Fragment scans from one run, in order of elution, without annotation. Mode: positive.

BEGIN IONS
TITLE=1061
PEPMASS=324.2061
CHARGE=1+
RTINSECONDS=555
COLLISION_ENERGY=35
268.1828 100
END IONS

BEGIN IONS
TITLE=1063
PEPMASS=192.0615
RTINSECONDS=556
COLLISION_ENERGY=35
119.0595 7
135.0765 6
136.0220 9
145.9659 5
150.9910 100
156.1009 37
156.9024 5
164.0012 40
168.8216 5
171.1406 36
173.1723 7
174.0857 18
176.9978 9
180.0547 37
END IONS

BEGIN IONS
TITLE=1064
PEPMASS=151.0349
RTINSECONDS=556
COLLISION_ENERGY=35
109.9275 100
127.8316 6
END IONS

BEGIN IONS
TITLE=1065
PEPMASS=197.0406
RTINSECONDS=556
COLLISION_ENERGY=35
138.0213 5
139.1114 7
141.0517 5
150.9613 100
156.0679 26
169.0307 8
173.9489 6
175.8175 9
179.1942 8
END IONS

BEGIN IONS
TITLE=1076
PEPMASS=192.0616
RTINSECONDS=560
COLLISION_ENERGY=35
136.0247 12
146.0990 7
147.9794 8
151.0667 42
156.1569 100
163.9641 32
174.0495 18
176.7970 15
END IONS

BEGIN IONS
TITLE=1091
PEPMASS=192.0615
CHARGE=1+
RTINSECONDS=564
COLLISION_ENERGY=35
104.9825 5
118.8766 9
136.0641 13
145.9362 6
151.0316 96
156.1665 100
157.9623 10
164.0758 31
166.0542 7
169.0628 30
171.0980 13
176.9765 25
179.8531 15
186.8888 10
END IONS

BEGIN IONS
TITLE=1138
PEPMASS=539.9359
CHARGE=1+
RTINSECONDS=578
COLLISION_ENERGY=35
425.0631 9
426.0601 6
493.0038 54
494.0215 100
510.9332 32
511.9227 56
END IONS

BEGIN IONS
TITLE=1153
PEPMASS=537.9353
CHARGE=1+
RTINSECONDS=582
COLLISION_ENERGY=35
425.0546 6
426.0776 5
493.0015 57
494.0123 100
510.8870 33
511.9730 55
END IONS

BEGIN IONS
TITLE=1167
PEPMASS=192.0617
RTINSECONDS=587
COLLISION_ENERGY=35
135.1030 18
137.9847 9
146.1239 7
148.1089 43
149.0238 7
150.9682 61
154.0209 32
163.9788 100
168.0849 30
172.8378 7
188.9470 16
END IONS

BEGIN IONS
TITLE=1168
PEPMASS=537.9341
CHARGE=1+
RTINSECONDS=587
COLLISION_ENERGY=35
424.0206 6
490.9989 44
492.0151 100
508.9702 29
509.9186 63
END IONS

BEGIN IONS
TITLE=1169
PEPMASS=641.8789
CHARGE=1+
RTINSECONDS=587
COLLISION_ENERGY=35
413.0324 6
525.0545 16
526.2134 33
526.9962 100
527.9854 54
END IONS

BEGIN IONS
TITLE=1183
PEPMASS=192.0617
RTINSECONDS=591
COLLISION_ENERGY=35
94.9270 15
105.0725 34
135.9238 95
145.8331 12
148.1278 58
151.0988 100
152.9583 61
156.1750 23
164.1478 68
174.1400 16
177.0708 30
182.1981 64
END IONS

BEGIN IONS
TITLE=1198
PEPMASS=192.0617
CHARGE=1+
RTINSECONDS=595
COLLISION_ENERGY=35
125.0227 6
136.1476 7
143.0861 4
148.0614 71
148.8257 13
150.9839 35
156.1005 7
163.1867 9
163.9966 100
169.1182 8
171.0251 21
END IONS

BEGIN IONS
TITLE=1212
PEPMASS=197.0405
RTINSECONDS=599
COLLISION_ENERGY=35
151.0219 15
152.9145 18
156.0328 100
168.8990 7
174.0249 18
END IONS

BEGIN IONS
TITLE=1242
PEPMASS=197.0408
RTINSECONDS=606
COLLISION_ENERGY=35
150.9801 24
152.9576 16
154.0458 5
154.9087 9
155.9744 100
169.0108 12
173.9948 18
179.0696 6
END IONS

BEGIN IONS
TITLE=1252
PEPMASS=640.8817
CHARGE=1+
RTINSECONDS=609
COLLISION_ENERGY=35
412.0168 5
413.1071 6
524.9827 27
525.9950 70
526.9616 100
END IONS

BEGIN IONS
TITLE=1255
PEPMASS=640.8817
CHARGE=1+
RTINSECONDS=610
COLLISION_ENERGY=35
413.0308 5
524.9950 15
526.0222 22
526.9753 100
527.9692 57
END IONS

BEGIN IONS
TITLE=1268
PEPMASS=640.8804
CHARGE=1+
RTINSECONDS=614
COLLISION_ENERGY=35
412.0118 5
413.0751 6
525.0033 25
525.9910 66
526.9559 100
END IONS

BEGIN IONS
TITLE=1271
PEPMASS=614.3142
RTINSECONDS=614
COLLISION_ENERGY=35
567.9172 100
568.9774 9
584.0698 5
584.9592 25
585.6827 26
END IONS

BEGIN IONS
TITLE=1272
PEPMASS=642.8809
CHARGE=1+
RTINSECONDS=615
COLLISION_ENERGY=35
413.0947 7
414.0317 6
526.0804 22
527.1030 73
528.0058 100
528.9495 79
END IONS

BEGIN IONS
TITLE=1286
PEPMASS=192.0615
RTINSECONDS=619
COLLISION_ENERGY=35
119.1415 27
124.1274 12
130.0862 6
135.0929 25
147.9852 47
149.8945 28
150.9338 100
156.1251 87
160.1740 34
164.0532 45
168.8251 39
171.0865 8
173.9295 31
176.0643 9
END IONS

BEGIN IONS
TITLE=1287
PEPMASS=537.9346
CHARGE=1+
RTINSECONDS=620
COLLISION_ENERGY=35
424.1884 16
425.1871 8
441.9062 5
491.1268 31
492.0493 100
509.0282 24
509.8986 61
510.9046 5
END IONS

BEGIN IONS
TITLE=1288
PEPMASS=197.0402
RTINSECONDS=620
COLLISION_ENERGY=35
138.9501 6
150.9903 17
152.9560 11
155.0134 7
155.9973 100
169.0610 9
173.9029 17
179.0129 10
188.1745 6
END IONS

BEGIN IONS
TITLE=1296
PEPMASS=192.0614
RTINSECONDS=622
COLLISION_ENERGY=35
95.0949 8
148.1282 7
149.9310 10
151.0055 52
156.1368 100
163.9060 20
169.0697 14
171.1210 9
173.8017 49
176.9333 21
END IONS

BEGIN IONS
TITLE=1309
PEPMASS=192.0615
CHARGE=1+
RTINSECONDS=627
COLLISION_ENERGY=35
118.9650 9
136.0387 8
148.0918 15
149.8932 24
150.9334 100
156.1546 94
164.0710 40
169.0810 14
170.9910 29
171.7912 12
173.7855 33
176.8802 18
179.9557 19
187.0058 4
END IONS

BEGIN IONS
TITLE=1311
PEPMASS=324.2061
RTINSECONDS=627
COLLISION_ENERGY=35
268.2010 100
END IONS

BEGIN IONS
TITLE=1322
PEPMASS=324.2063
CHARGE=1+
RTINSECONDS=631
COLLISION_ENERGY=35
268.1630 100
END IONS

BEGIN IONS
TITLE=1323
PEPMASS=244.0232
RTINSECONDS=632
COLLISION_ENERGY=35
203.0153 100
220.7932 6
226.0145 10
232.1163 9
END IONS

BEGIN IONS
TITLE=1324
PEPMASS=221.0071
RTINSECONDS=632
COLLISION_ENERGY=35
180.0077 100
193.1090 11
197.9490 28
203.0581 33
208.9142 4
END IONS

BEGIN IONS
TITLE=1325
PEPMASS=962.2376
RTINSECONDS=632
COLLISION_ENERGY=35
667.1985 45
789.3384 100
819.0850 23
832.4181 36
862.0652 62
END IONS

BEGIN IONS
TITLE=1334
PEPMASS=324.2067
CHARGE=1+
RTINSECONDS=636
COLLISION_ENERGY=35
268.1840 100
END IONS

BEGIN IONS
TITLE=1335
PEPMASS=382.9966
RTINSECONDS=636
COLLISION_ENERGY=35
284.9842 100
END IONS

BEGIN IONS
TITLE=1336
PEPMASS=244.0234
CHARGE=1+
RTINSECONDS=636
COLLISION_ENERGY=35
203.0049 100
220.7785 6
END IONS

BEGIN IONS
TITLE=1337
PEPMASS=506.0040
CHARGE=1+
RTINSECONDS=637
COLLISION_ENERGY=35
370.9855 10
406.1314 29
408.0608 100
464.8959 7
487.7757 9
END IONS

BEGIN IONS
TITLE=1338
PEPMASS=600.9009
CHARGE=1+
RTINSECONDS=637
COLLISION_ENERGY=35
452.9424 9
503.0110 100
582.7181 5
END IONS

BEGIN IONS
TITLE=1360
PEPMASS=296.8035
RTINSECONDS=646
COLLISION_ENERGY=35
212.8357 100
END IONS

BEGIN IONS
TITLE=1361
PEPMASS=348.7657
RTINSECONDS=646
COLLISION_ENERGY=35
212.8256 100
264.8934 9
280.8412 15
END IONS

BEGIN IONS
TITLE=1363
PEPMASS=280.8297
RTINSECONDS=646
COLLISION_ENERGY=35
212.8410 100
END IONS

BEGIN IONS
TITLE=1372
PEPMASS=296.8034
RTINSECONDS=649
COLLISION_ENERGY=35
212.8223 100
END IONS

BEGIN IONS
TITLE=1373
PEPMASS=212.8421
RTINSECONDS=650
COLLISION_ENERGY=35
69.0205 40
86.9928 51
88.0074 23
143.0759 100
151.1143 35
153.0832 97
156.0035 47
END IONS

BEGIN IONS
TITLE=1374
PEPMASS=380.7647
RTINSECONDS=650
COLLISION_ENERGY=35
296.8038 100
END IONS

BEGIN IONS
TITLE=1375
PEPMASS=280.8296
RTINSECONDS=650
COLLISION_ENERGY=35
212.8435 100
END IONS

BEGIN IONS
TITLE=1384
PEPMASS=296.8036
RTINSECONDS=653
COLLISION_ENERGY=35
212.8540 100
END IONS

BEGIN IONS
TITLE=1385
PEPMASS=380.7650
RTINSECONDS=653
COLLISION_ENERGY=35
296.7695 100
END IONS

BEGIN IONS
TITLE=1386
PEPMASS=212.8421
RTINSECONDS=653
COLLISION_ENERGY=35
113.4373 70
153.0770 100
159.1042 32
END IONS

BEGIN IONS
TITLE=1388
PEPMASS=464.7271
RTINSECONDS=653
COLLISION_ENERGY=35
380.7837 100
END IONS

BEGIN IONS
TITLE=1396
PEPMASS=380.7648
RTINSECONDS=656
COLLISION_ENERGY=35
296.8667 100
END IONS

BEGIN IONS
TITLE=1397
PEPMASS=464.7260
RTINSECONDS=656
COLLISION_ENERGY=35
380.7832 100
END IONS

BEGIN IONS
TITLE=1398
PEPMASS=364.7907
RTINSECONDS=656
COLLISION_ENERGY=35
212.8487 25
280.8107 100
296.8361 42
END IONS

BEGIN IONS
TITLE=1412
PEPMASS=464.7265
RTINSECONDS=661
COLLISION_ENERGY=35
380.7777 100
END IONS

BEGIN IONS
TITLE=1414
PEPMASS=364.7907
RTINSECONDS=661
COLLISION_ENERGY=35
212.8193 28
280.8226 100
296.7733 42
END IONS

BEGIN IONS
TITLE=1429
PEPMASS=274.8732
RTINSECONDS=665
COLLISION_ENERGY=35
122.8338 31
190.9018 100
206.8391 58
END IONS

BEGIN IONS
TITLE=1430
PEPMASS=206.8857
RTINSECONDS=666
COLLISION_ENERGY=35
122.8135 100
END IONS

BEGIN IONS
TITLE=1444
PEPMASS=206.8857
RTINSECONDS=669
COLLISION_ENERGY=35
122.8430 100
END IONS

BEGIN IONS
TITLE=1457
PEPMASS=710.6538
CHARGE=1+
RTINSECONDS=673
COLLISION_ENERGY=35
458.7015 12
464.7864 5
483.3184 6
542.6655 100
543.2979 4
604.7236 19
626.1408 19
626.9614 92
END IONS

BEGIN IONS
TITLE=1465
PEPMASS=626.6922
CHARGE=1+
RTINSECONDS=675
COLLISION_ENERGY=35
458.7237 18
459.4066 5
520.4268 6
541.1364 8
542.2056 19
542.8603 100
END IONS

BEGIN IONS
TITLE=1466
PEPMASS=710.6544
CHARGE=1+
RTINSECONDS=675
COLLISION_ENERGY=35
290.7734 9
458.5488 22
542.7031 100
604.2390 6
604.9686 10
626.1697 18
626.8873 76
664.4588 4
END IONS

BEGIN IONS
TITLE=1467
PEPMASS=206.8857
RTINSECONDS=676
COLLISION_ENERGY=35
122.8401 100
END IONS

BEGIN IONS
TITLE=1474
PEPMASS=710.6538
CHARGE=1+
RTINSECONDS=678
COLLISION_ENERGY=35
345.2832 5
458.6596 32
542.0470 7
542.7548 94
574.7429 4
604.7518 4
624.8284 6
626.8017 100
664.6157 29
668.8299 8
692.9000 6
END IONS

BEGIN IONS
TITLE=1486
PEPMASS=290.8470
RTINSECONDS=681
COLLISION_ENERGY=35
206.8199 100
END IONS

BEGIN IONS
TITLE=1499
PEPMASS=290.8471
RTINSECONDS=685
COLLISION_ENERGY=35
206.8434 100
END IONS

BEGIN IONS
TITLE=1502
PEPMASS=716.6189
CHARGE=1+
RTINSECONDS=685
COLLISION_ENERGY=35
586.6834 6
632.0889 7
632.7120 52
670.5732 100
674.0933 5
674.7531 10
693.7147 6
698.6181 57
707.8062 11
END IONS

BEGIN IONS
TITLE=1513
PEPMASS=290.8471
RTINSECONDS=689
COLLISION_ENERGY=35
206.8445 100
END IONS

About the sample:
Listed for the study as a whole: Petroselinum crispum, blank sample
Acquired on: LTQ-FT (Thermo Fisher Scientific)
Sample: organism: Petroselinum crispum; tissue: root; cultivar: Paramount; treatment: cultivation shelf grown, 15N labeled
Data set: LC-MS analysis of parsley
Accession: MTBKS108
